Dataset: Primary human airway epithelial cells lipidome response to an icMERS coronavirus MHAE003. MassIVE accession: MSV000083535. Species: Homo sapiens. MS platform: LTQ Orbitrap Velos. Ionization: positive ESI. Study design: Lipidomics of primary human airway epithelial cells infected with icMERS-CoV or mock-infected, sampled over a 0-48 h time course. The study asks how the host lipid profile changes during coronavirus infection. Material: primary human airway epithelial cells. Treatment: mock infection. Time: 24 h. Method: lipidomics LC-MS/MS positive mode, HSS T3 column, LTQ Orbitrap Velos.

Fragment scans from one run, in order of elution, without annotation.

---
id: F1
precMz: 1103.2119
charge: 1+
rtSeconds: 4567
mz_values: [1088.4152, 1086.4220, 1085.4393, 1073.3934, 1068.3141, 1054.5073, 1050.6095, 1048.3336, 1047.2471, 1044.0582, 1040.9095, 1033.3234, 989.1492, 956.0443, 895.2537, 893.0785, 879.5079, 845.4358, 821.0580, 782.8789, 779.0709, 711.2908, 607.8386, 606.5398, 564.9427, 506.9401, 499.4668, 464.2005]
intensity_values: [64, 205, 1000, 84, 176, 79, 161, 242, 235, 93, 65, 62, 72, 54, 56, 56, 130, 79, 78, 63, 56, 56, 63, 95, 56, 54, 54, 60]

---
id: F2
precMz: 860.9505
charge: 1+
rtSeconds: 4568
mz_values: [860.9511, 842.9414, 356.3887, 352.3936, 338.3780, 328.3570, 300.3259, 296.3311, 282.3155, 272.2951]
intensity_values: [1000, 45, 153, 38, 18, 23, 281, 70, 28, 10]

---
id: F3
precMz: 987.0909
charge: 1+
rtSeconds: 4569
mz_values: [970.2898, 969.3839, 968.4553, 957.5769, 952.3060, 951.4736, 944.4895, 929.5802, 928.7080, 927.6188, 790.8462, 663.0128, 631.0753, 604.2562, 589.7515]
intensity_values: [1000, 507, 148, 37, 48, 37, 54, 21, 53, 51, 22, 23, 20, 20, 23]

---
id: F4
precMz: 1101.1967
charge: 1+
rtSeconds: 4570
mz_values: [1084.4796, 1083.4624, 1082.5369, 1066.5376, 1065.6593, 1064.4796, 1056.4946, 1048.4146, 1046.3823, 1045.3706, 1043.2979, 1042.4332, 1041.6526, 1040.8003, 1027.6989, 987.2590, 920.1230, 833.0009, 830.2780, 817.2820, 802.0137, 800.1443, 729.5750, 607.9504, 606.8947, 581.8376, 579.7878, 485.2447]
intensity_values: [997, 1000, 289, 656, 106, 56, 126, 346, 112, 117, 107, 88, 126, 54, 63, 55, 64, 61, 81, 89, 158, 72, 71, 107, 392, 61, 97, 73]

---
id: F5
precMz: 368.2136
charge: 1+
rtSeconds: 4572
mz_values: [310.3259, 309.6959, 308.3025, 132.1413]
intensity_values: [52, 42, 38, 1000]

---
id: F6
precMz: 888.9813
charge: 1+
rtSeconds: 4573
mz_values: [888.9830, 870.9723, 356.3888, 352.3939, 338.3780, 328.3575, 324.3623, 310.3466, 300.3261, 296.3312, 282.3156, 272.2948, 268.2995]
intensity_values: [1000, 41, 159, 36, 17, 98, 23, 9, 103, 24, 10, 29, 8]

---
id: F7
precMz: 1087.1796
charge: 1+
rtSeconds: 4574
mz_values: [1069.1605, 1014.8720, 915.0948, 873.2890, 643.2037, 634.6859, 602.2456, 459.8198, 375.0284, 362.6588, 185.0782, 184.0730, 162.1267, 124.9991, 100.9736]
intensity_values: [107, 39, 44, 41, 40, 55, 45, 38, 39, 40, 43, 1000, 37, 56, 45]

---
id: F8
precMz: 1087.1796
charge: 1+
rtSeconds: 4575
mz_values: [1070.5161, 1069.5155, 1068.5936, 1067.5988, 1059.0955, 1056.5544, 1053.6370, 1052.4915, 1051.0787, 1044.7028, 1043.5327, 1041.4814, 1034.5327, 1031.4668, 1029.4830, 1028.6299, 1027.1943, 1013.4199, 1009.0570, 1000.2435, 975.3832, 967.7854, 959.2057, 924.2354, 833.9449, 806.7076, 539.8287, 538.8525]
intensity_values: [813, 549, 133, 35, 60, 106, 50, 1000, 113, 60, 38, 58, 270, 82, 44, 36, 73, 42, 41, 36, 51, 41, 39, 36, 39, 53, 58, 42]

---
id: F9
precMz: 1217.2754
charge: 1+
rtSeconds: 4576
mz_values: [1217.2754, 1199.2844, 1161.0870, 1144.5977, 1105.0231, 665.7354, 664.7269, 629.5305, 609.6740, 608.6692, 581.6384, 553.6064, 552.6056, 484.4830, 414.3034, 369.7615, 347.1820, 320.3582, 275.8557, 142.0932, 94.0543]
intensity_values: [1000, 68, 94, 41, 270, 193, 145, 52, 253, 246, 70, 148, 178, 41, 43, 41, 40, 41, 42, 41, 42]

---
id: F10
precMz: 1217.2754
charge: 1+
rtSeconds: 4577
mz_values: [1199.5886, 1162.6365, 1161.5009, 1160.6906, 1134.6609, 1105.3782, 666.0169, 665.0635, 638.0906, 629.8540, 609.9568, 608.9796, 581.0282, 553.8146, 552.8521]
intensity_values: [105, 31, 1000, 130, 35, 125, 205, 173, 42, 28, 228, 213, 38, 54, 71]

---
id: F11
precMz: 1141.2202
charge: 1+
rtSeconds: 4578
mz_values: [1125.1968, 1124.4093, 1123.4713, 1111.5896, 1109.5670, 1108.6555, 1107.6453, 1106.4313, 1105.4872, 1095.6469, 1085.4824, 1084.4792, 1081.4272, 1067.6173, 1059.3796, 1053.5946, 1026.4723, 1022.5330, 987.3811, 910.2400, 857.3401, 826.8762, 759.1980, 728.2253, 721.8271, 554.6718, 454.6970, 366.0226]
intensity_values: [36, 195, 1000, 62, 60, 54, 45, 161, 130, 66, 414, 49, 82, 33, 47, 40, 34, 53, 41, 42, 39, 38, 50, 40, 59, 52, 47, 33]

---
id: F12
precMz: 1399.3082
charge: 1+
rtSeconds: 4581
mz_values: [1384.5999, 1383.6479, 1382.1345, 1355.8079, 1340.8024, 1326.0011, 1314.9797, 1287.7704, 1286.7256, 1254.7026, 1227.4282, 1205.4612, 1159.7673, 1109.3822, 1103.9060, 1029.3207, 927.2974, 900.1116, 849.8013, 824.5667, 823.7214, 819.1809, 736.1578, 631.8649, 550.8323, 546.7610, 489.6968, 397.3098]
intensity_values: [60, 1000, 156, 50, 120, 53, 62, 65, 40, 66, 47, 41, 67, 43, 55, 46, 84, 40, 52, 50, 70, 79, 62, 46, 58, 41, 47, 59]

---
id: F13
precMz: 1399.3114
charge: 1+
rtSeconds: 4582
mz_values: [1382.7532, 1381.9064, 1380.7240, 1343.7415, 1341.7852, 1244.7244, 1226.6477, 1183.4857, 1146.8242, 1064.4818, 974.3807, 954.2295, 838.1472, 811.2064, 796.4351, 734.0631, 687.9573, 681.8810, 629.7760, 619.9181, 611.7739, 589.6768, 575.8828, 529.5426, 519.8589, 515.6862, 463.6866, 409.6961]
intensity_values: [1000, 237, 61, 46, 67, 51, 81, 57, 87, 79, 47, 81, 58, 58, 79, 57, 66, 67, 62, 47, 52, 77, 48, 65, 46, 68, 72, 52]

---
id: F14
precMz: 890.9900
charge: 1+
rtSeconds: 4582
mz_values: [890.9902, 889.4588, 872.9780, 871.9758, 358.3949, 357.3919, 356.3887, 353.3972, 352.3936, 339.3815, 338.3781, 330.3645, 329.3609, 328.3573, 325.3658, 324.3626, 311.3501, 310.3464, 302.3323, 301.3294, 300.3260, 297.3349, 296.3312, 283.3188, 282.3154, 273.2980, 272.2948, 268.3001]
intensity_values: [1000, 9, 47, 89, 25, 205, 267, 46, 58, 23, 32, 13, 126, 178, 27, 43, 12, 20, 12, 122, 207, 31, 52, 13, 21, 32, 59, 15]

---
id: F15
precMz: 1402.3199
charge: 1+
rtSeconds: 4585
mz_values: [1385.7981, 1384.8199, 1383.8295, 1374.8459, 1366.8091, 1361.7147, 1357.9592, 1344.8015, 1343.9264, 1342.7422, 1340.9539, 1322.5863, 1290.9098, 1272.7921, 1149.3989, 1135.5759, 1132.6259, 1117.4520, 1085.2745, 1071.2151, 957.3628, 888.4247, 825.8856, 617.6376, 605.8452, 478.8481, 458.4898, 396.4221]
intensity_values: [1000, 741, 234, 84, 143, 74, 141, 259, 124, 195, 71, 96, 88, 91, 70, 118, 98, 69, 75, 88, 70, 96, 96, 99, 133, 70, 89, 69]

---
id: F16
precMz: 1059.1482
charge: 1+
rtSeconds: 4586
mz_values: [1059.1449, 969.1710, 798.0055, 692.9910, 513.1863, 358.7297, 344.7019, 304.9304, 219.1364, 213.7831, 211.8920, 201.1270, 185.0757, 184.0730, 173.0959, 139.0468, 131.8245, 96.0678, 93.1143]
intensity_values: [329, 44, 46, 38, 47, 52, 40, 40, 69, 50, 40, 679, 76, 1000, 104, 40, 43, 40, 48]

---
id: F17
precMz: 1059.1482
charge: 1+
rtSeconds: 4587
mz_values: [1043.4976, 1042.4348, 1041.4136, 1025.4707, 1007.3895]
intensity_values: [1000, 186, 49, 34, 29]

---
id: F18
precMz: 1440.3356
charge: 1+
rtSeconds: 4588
mz_values: [1433.4219, 1424.4061, 1423.7922, 1422.9325, 1402.1627, 1385.7904, 1380.9196, 1329.8048, 1229.6577, 1201.6437, 890.3918, 889.3997, 881.0603, 880.0842, 862.7269, 861.3236, 853.9484, 853.0836, 837.1163, 834.3115, 833.2089, 806.1526, 805.0372, 777.1077, 665.1919, 632.3026, 553.7467, 552.6996]
intensity_values: [107, 104, 532, 354, 97, 146, 74, 75, 81, 81, 450, 1000, 165, 87, 171, 414, 93, 89, 91, 125, 154, 111, 108, 83, 140, 86, 84, 161]

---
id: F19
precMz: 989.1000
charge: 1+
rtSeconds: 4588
mz_values: [890.9311, 532.8141, 402.8659, 375.0764, 356.3874, 302.0271, 300.3277, 293.7474, 282.3178, 235.0666, 165.7987, 130.1196, 97.1012]
intensity_values: [449, 318, 289, 365, 1000, 325, 353, 271, 329, 320, 299, 282, 417]

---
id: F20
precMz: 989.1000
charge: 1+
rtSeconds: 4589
mz_values: [979.6737, 973.3949, 972.3290, 971.2498, 970.2919, 956.2361, 954.3892, 953.7418, 947.1976, 943.4847, 942.3547, 936.3668, 931.3895, 929.9530, 929.0769, 891.4016, 887.7240, 857.2380, 769.1884, 717.1685, 661.0103, 634.9597, 633.9242, 632.9091, 536.7238, 534.7616, 452.7055, 311.3108]
intensity_values: [21, 40, 1000, 522, 127, 22, 26, 45, 22, 37, 27, 25, 25, 26, 40, 32, 24, 22, 21, 26, 23, 53, 48, 20, 32, 21, 23, 26]

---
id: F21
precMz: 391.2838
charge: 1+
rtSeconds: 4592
mz_values: [374.2928, 373.4316, 307.3663, 279.2359, 277.9861, 261.2187, 167.0779, 149.0471, 113.1390]
intensity_values: [26, 80, 25, 1000, 23, 198, 172, 827, 319]

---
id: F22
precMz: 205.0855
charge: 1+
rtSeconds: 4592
mz_values: [163.8813, 163.1761, 149.8745, 148.9191, 146.1240, 123.0573, 101.9282, 97.0378]
intensity_values: [118, 1000, 93, 861, 24, 77, 33, 93]

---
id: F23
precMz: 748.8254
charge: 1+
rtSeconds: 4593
mz_values: [731.9432, 730.9935, 713.8798, 713.0135, 705.8246, 705.0419, 703.0603, 690.8175, 689.6444, 688.8762, 660.9816, 619.7607, 619.0183, 607.8738, 594.9078, 578.8751, 576.8892, 563.8424, 549.7301, 538.8387, 492.8518, 464.6555, 452.7977, 450.7970, 426.7435, 366.6875, 301.1733, 184.1566]
intensity_values: [273, 674, 31, 57, 185, 40, 61, 72, 32, 68, 199, 35, 105, 121, 154, 50, 122, 26, 33, 64, 45, 40, 52, 60, 29, 44, 1000, 29]

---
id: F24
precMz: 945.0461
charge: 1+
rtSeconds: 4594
mz_values: [945.0452, 935.8486, 927.0162, 922.1573, 858.1121, 741.4462, 694.8489, 684.9169, 395.3240, 356.3897, 352.3927, 338.3771, 328.3542, 305.1498, 298.2265, 296.3328, 293.1721, 281.0454, 270.8372, 267.2727, 192.9042, 112.0206, 106.9154, 97.1011]
intensity_values: [1000, 9, 31, 10, 10, 9, 11, 12, 10, 43, 18, 13, 14, 10, 12, 11, 9, 9, 10, 11, 9, 8, 12, 15]

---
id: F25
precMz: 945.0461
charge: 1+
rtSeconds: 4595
mz_values: [928.2817, 927.3309, 926.4670, 915.1801, 913.5527, 910.1877, 909.2383, 900.3572, 899.3387, 886.3439, 885.0568, 678.9156]
intensity_values: [1000, 388, 105, 38, 25, 28, 25, 28, 30, 21, 32, 22]

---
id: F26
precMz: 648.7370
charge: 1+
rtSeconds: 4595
mz_values: [648.7359, 340.3934]
intensity_values: [1000, 5]

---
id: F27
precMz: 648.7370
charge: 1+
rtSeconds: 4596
mz_values: [648.9536, 648.0571]
intensity_values: [1000, 686]

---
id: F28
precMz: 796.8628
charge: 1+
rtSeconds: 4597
mz_values: [796.8632, 665.7366, 664.7299]
intensity_values: [1000, 33, 5]

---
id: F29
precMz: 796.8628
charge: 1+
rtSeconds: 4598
mz_values: [780.0509, 666.6548, 666.0115, 665.0127, 523.7152]
intensity_values: [30, 29, 1000, 161, 36]

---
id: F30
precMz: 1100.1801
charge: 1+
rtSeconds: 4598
mz_values: [1061.0389, 956.8835, 850.3545, 786.7604, 591.1907, 531.9954, 479.5764, 451.3744, 341.3920, 319.8203, 302.0865, 293.6818, 232.0975, 217.1215, 184.0724, 163.1927, 153.0141, 141.0583, 133.0189, 92.8795]
intensity_values: [518, 566, 412, 485, 454, 518, 410, 417, 382, 370, 425, 469, 443, 634, 1000, 396, 374, 381, 440, 456]
